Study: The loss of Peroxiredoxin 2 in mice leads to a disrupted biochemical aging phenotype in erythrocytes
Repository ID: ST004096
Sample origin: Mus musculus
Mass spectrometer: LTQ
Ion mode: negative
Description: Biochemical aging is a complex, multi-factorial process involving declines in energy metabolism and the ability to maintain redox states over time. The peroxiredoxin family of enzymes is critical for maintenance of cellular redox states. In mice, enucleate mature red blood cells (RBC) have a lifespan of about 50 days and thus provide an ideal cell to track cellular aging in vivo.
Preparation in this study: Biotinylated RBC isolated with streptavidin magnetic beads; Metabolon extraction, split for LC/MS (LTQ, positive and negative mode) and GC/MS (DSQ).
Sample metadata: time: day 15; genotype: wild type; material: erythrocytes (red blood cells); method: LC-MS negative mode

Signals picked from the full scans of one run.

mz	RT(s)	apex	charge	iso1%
620.9	332	1.7e4	-	-
246.2	332	6.1e4	1	14
459.4	332	1.7e4	-	-
302.5	332	4.2e5	1	20
351.3	332	2.1e5	1	24
301.5	332	1.1e5	-	-
300.5	332	3.0e4	-	-
447.5	332	2.9e4	-	-
761.6	332	1.9e4	-	-
445.4	333	1.4e5	-	-
759.6	333	4.2e4	-	-
807.5	333	3.7e4	-	-
347.4	333	2.6e4	-	-
794.2	333	4.3e4	-	-
328.8	333	2.3e4	-	-
345.4	334	2.7e5	-	-
248.2	334	1.1e5	1	21
372.6	334	2.1e4	-	-
307.3	334	2.0e4	1	25
524.3	334	2.5e4	-	-
760.6	334	2.4e4	-	-
295.4	334	2.2e4	-	-
205.2	334	5.8e5	1	17
339.3	334	3.7e4	1	32
646.6	334	3.0e4	1	52
718.6	334	2.5e4	-	-
373.2	334	2.0e4	-	-
500.3	335	5.5e4	1	28
314.5	335	2.8e4	-	-
795.2	335	2.3e4	-	-
346.4	335	8.4e4	-	-
875.6	336	2.4e4	-	-
394.3	336	2.0e4	-	-
325.3	336	2.8e4	-	-
119.1	336	2.1e4	-	-
525.4	336	1.8e4	-	-
862.7	336	1.7e4	-	-
198.1	337	6.4e4	-	-
402.4	337	5.1e4	-	-
362.3	337	5.0e4	-	-
